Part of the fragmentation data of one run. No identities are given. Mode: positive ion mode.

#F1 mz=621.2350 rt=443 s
<peaks>
[123.073,17]
[130.063,12]
[145.072,11]
[160.075,100]
[160.084,37]
[257.101,13]
[265.105,38]
[265.117,27]
[293.093,17]
[296.188,21]
[316.119,13]
[359.177,12]
[387.189,15]
[429.133,16]
[429.153,20]
[430.155,66]
[430.178,47]
[449.130,13]
[455.170,14]
[459.161,14]
[462.230,13]
[505.205,14]
[543.181,13]
[559.218,13]
[561.189,15]
[563.283,17]
[575.101,22]
[586.368,14]
</peaks>

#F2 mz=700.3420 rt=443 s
<peaks>
[87.047,16]
[103.041,88]
[103.078,13]
[133.082,15]
[145.071,14]
[147.078,11]
[160.075,13]
[175.097,16]
[176.102,12]
[177.119,18]
[219.141,16]
[236.120,16]
[255.102,15]
[269.152,11]
[299.129,100]
[299.142,17]
[299.186,20]
[300.100,32]
[300.130,36]
[318.115,14]
[343.149,13]
[475.249,16]
[487.329,11]
[519.266,16]
[586.442,18]
[660.279,13]
[682.322,15]
[683.329,13]
</peaks>

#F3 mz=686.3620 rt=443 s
<peaks>
[89.059,11]
[133.085,23]
[135.081,5]
[177.114,4]
[299.129,100]
[300.131,11]
[343.154,12]
[343.166,4]
[431.205,6]
[669.346,11]
[670.357,6]
[686.367,6]
</peaks>

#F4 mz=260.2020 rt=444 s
<peaks>
[83.093,32]
[91.056,28]
[99.101,27]
[123.103,24]
[130.069,45]
[135.105,26]
[160.113,43]
[161.102,24]
[163.074,26]
[174.130,29]
[175.135,100]
[176.137,38]
[178.158,28]
[188.060,33]
[189.163,30]
[201.168,25]
[204.096,26]
[216.082,62]
[217.084,30]
[217.178,53]
[218.102,27]
[230.089,31]
[230.103,94]
[232.098,45]
[243.095,53]
[245.065,28]
[245.127,39]
[258.112,25]
</peaks>

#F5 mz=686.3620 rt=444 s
<peaks>
[89.060,13]
[133.085,20]
[133.093,10]
[135.079,7]
[160.075,11]
[177.107,7]
[177.116,10]
[221.134,4]
[254.202,6]
[299.128,100]
[299.151,5]
[300.132,4]
[337.117,3]
[343.154,4]
[413.145,3]
[431.174,4]
[433.303,4]
[525.134,4]
[539.281,4]
[544.766,4]
[595.309,3]
[596.293,3]
[641.795,4]
[656.274,5]
[669.264,4]
[669.343,10]
[669.370,5]
[670.336,6]
</peaks>

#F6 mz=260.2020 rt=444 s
<peaks>
[117.065,26]
[119.040,40]
[123.102,57]
[134.096,75]
[146.095,56]
[147.118,33]
[160.107,53]
[161.053,41]
[173.067,30]
[177.063,33]
[178.161,24]
[189.152,64]
[202.070,33]
[204.080,69]
[205.180,35]
[216.092,100]
[216.175,36]
[217.187,24]
[218.094,36]
[219.184,28]
[220.124,24]
[230.103,86]
[230.192,66]
[231.093,78]
[243.093,40]
[244.119,36]
[244.208,40]
[258.117,59]
</peaks>

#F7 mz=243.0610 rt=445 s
<peaks>
[82.997,18]
[93.067,20]
[101.037,26]
[105.069,16]
[117.059,18]
[117.079,34]
[128.055,18]
[130.071,33]
[131.087,22]
[147.094,26]
[158.100,23]
[171.101,37]
[172.109,100]
[183.117,20]
[184.089,19]
[185.113,73]
[196.112,15]
[198.123,16]
[198.136,22]
[199.135,17]
[213.147,17]
[214.144,20]
[214.154,73]
[215.168,21]
[216.076,26]
[226.046,18]
[228.167,17]
[229.080,25]
</peaks>

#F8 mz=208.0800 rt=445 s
<peaks>
[83.093,5]
[84.959,89]
[84.964,33]
[91.055,12]
[121.029,5]
[122.032,9]
[150.033,12]
[152.069,5]
[165.071,28]
[166.078,12]
[167.081,7]
[179.083,9]
[180.083,13]
[192.083,68]
[193.085,100]
[193.096,69]
[194.083,8]
[194.099,21]
[194.130,6]
[206.101,5]
</peaks>

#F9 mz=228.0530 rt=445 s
<peaks>
[67.055,9]
[81.070,20]
[95.085,10]
[107.085,8]
[109.098,9]
[109.105,15]
[123.120,25]
[125.141,16]
[158.105,10]
[159.127,9]
[168.085,15]
[171.025,7]
[179.178,11]
[184.111,9]
[185.047,24]
[185.129,9]
[186.087,7]
[195.118,11]
[198.035,8]
[198.085,9]
[199.140,13]
[212.045,7]
[212.054,24]
[213.057,100]
[213.066,90]
[213.150,8]
[214.066,12]
[226.065,13]
</peaks>

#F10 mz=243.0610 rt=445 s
<peaks>
[143.075,11]
[155.072,12]
[158.089,12]
[163.114,14]
[169.063,17]
[169.079,10]
[171.102,41]
[171.123,16]
[172.074,10]
[172.105,53]
[172.115,19]
[174.091,12]
[184.115,20]
[185.105,10]
[185.114,17]
[185.123,19]
[186.123,23]
[188.158,23]
[199.125,13]
[200.128,10]
[200.140,20]
[211.054,11]
[213.142,36]
[213.153,40]
[214.152,100]
[216.075,17]
[216.087,15]
[228.187,14]
</peaks>

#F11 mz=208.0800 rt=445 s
<peaks>
[84.960,34]
[152.065,8]
[165.070,7]
[166.074,5]
[191.080,5]
[192.081,18]
[192.090,8]
[193.089,100]
[194.092,12]
[206.099,6]
</peaks>

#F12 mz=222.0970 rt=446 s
<peaks>
[165.072,6]
[166.079,3]
[179.086,3]
[191.075,5]
[206.097,14]
[207.104,100]
[208.107,13]
</peaks>

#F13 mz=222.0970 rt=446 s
<peaks>
[165.070,7]
[166.081,4]
[206.098,16]
[207.104,100]
[208.109,11]
</peaks>

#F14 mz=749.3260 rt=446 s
<peaks>
[160.073,2]
[170.053,1]
[236.177,1]
[302.260,1]
[319.159,2]
[333.104,1]
[362.167,1]
[370.186,1]
[400.122,1]
[420.204,1]
[436.312,1]
[494.121,1]
[502.171,1]
[502.683,3]
[522.395,1]
[530.260,1]
[567.749,1]
[604.741,1]
[648.252,2]
[654.746,1]
[657.862,1]
[668.297,1]
[675.361,1]
[686.372,1]
[690.300,1]
[714.322,1]
[732.361,1]
[749.333,100]
</peaks>

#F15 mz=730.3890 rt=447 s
<peaks>
[89.058,7]
[133.084,24]
[135.081,4]
[147.125,3]
[177.112,7]
[221.133,3]
[299.128,100]
[300.132,13]
[300.149,5]
[343.159,9]
[344.161,5]
[431.212,9]
[519.264,3]
[698.354,3]
[713.371,20]
[714.380,5]
[730.388,7]
</peaks>

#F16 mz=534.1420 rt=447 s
<peaks>
[160.076,12]
[167.072,11]
[170.032,10]
[171.027,11]
[207.075,9]
[242.153,15]
[294.065,9]
[294.078,39]
[294.094,12]
[295.079,12]
[315.085,8]
[325.091,11]
[325.108,27]
[337.249,10]
[355.118,21]
[356.147,13]
[362.208,10]
[387.090,9]
[429.128,12]
[432.098,13]
[441.110,100]
[442.118,50]
[472.123,62]
[472.143,45]
[473.128,20]
[473.146,17]
[474.248,15]
[504.303,9]
</peaks>

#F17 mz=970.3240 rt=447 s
<peaks>
[130.059,1]
[253.113,1]
[422.263,1]
[432.185,3]
[434.138,1]
[528.220,2]
[530.148,2]
[587.433,1]
[629.187,5]
[736.247,3]
[747.242,1]
[776.485,1]
[790.250,3]
[808.272,2]
[808.394,2]
[809.223,2]
[809.246,5]
[810.222,4]
[810.258,15]
[811.231,4]
[811.264,2]
[840.281,1]
[843.230,2]
[845.124,2]
[856.437,2]
[936.518,2]
[953.488,2]
[970.318,100]
</peaks>

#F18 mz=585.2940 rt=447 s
<peaks>
[70.069,79]
[144.088,44]
[160.074,92]
[192.068,60]
[200.173,55]
[207.070,50]
[213.202,53]
[223.137,83]
[273.073,58]
[279.188,67]
[296.104,80]
[335.206,69]
[335.220,100]
[348.156,55]
[350.178,58]
[353.242,50]
[354.089,59]
[373.140,51]
[379.093,44]
[395.164,51]
[425.212,60]
[505.250,46]
[509.189,86]
[526.297,91]
[554.186,45]
[554.265,50]
[555.385,64]
[567.344,49]
</peaks>

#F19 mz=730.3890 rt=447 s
<peaks>
[89.064,11]
[133.084,18]
[133.092,20]
[135.086,6]
[160.077,8]
[177.109,13]
[184.069,8]
[207.075,6]
[255.159,9]
[265.154,6]
[299.126,100]
[300.131,27]
[300.142,11]
[333.203,6]
[343.156,21]
[387.184,8]
[431.198,9]
[431.213,7]
[432.214,9]
[440.173,6]
[475.232,6]
[499.166,6]
[613.168,8]
[713.372,23]
[713.399,12]
[714.366,10]
[714.390,8]
[730.381,32]
</peaks>

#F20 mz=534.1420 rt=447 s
<peaks>
[143.046,24]
[160.077,53]
[170.024,14]
[275.123,15]
[282.079,15]
[293.081,18]
[294.066,19]
[294.076,24]
[325.094,34]
[326.114,14]
[326.145,20]
[355.104,14]
[362.184,16]
[384.148,14]
[412.105,38]
[413.115,22]
[434.280,23]
[441.109,39]
[441.127,32]
[442.098,24]
[442.121,100]
[472.111,52]
[472.134,38]
[473.114,26]
[473.138,48]
[486.192,16]
[504.117,14]
[504.220,19]
</peaks>

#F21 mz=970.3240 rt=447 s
<peaks>
[175.118,7]
[211.137,6]
[319.111,7]
[412.210,5]
[481.220,6]
[512.165,8]
[580.139,5]
[599.215,8]
[655.244,7]
[665.526,9]
[717.218,9]
[760.293,5]
[766.755,9]
[792.157,6]
[799.325,7]
[809.270,6]
[810.219,10]
[810.243,39]
[811.255,9]
[819.733,5]
[848.322,5]
[857.331,12]
[919.451,6]
[934.359,9]
[944.602,6]
[952.215,5]
[953.469,8]
[970.324,100]
</peaks>

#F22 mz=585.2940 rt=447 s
<peaks>
[123.093,18]
[140.121,14]
[160.074,29]
[222.095,14]
[246.072,29]
[261.155,16]
[270.251,14]
[288.120,21]
[315.154,14]
[327.155,16]
[335.230,31]
[351.185,14]
[374.040,15]
[386.759,24]
[426.183,18]
[439.239,19]
[454.251,14]
[522.758,15]
[524.138,22]
[545.134,15]
[555.135,28]
[555.224,15]
[555.249,15]
[563.239,14]
[567.321,14]
[568.242,14]
[568.279,15]
[585.298,100]
</peaks>

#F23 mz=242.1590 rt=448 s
<peaks>
[171.105,19]
[172.112,6]
[184.112,23]
[185.121,20]
[186.130,5]
[198.127,15]
[199.135,100]
[200.139,11]
[200.151,6]
[209.120,4]
[212.143,14]
[213.147,11]
[224.137,4]
[224.147,3]
[227.073,4]
[227.165,7]
[227.174,5]
</peaks>

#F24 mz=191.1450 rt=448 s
<peaks>
[68.984,9]
[77.039,12]
[79.053,7]
[81.070,6]
[83.087,7]
[91.055,45]
[93.070,23]
[105.066,10]
[105.074,15]
[107.086,39]
[107.093,27]
[109.102,16]
[116.060,6]
[119.081,10]
[121.093,11]
[121.101,21]
[121.106,20]
[130.080,11]
[135.118,15]
[144.046,7]
[150.052,7]
[151.056,100]
[160.024,6]
[161.110,7]
[162.041,15]
[163.058,14]
[164.064,23]
[189.066,10]
</peaks>

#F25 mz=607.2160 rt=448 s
<peaks>
[371.142,53]
[372.145,7]
[545.196,23]
[546.201,11]
[576.214,100]
[577.219,41]
</peaks>

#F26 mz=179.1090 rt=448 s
<peaks>
[66.086,7]
[67.055,21]
[67.060,7]
[81.062,8]
[91.048,8]
[91.057,15]
[93.075,10]
[94.077,9]
[95.083,27]
[107.087,8]
[109.103,8]
[115.062,7]
[123.082,14]
[135.016,9]
[137.097,28]
[139.060,30]
[149.058,30]
[151.056,8]
[152.052,17]
[152.063,100]
[152.074,25]
[153.063,22]
[153.075,30]
[154.077,10]
[161.132,11]
[165.077,14]
[176.074,13]
[177.073,9]
</peaks>

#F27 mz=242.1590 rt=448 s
<peaks>
[170.104,5]
[171.105,29]
[171.113,9]
[172.103,3]
[172.113,4]
[184.113,32]
[185.119,24]
[198.131,18]
[199.135,100]
[200.136,8]
[200.147,9]
[201.064,3]
[209.122,4]
[212.141,5]
[213.145,6]
[213.156,10]
[213.164,3]
[216.080,4]
[224.147,4]
[227.168,13]
[227.179,4]
</peaks>

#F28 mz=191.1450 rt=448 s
<peaks>
[79.056,17]
[79.063,12]
[80.058,9]
[91.051,27]
[91.057,28]
[93.070,11]
[93.077,12]
[95.086,8]
[103.056,13]
[104.065,12]
[105.070,34]
[107.082,20]
[107.093,64]
[109.107,20]
[119.085,18]
[121.099,15]
[121.106,32]
[133.102,15]
[135.115,31]
[135.122,8]
[145.099,10]
[150.053,10]
[150.137,9]
[151.053,100]
[151.065,19]
[163.053,13]
[165.066,14]
[176.053,9]
</peaks>

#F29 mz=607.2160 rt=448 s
<peaks>
[371.141,54]
[372.146,9]
[545.197,25]
[546.200,10]
[576.214,100]
[577.218,36]
</peaks>

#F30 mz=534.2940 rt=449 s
<peaks>
[104.108,49]
[125.006,3]
[130.093,4]
[160.074,4]
[184.075,100]
[210.114,4]
[258.110,5]
[307.184,4]
[351.252,3]
[516.290,5]
[516.314,5]
[517.293,3]
[517.316,4]
[534.297,7]
</peaks>

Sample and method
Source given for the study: cover crops
Preparation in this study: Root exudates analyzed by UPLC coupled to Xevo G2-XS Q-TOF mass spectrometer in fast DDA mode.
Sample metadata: material: root exudate
Data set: CoverCrop RootExudates LCMS/MS DDA
Accession: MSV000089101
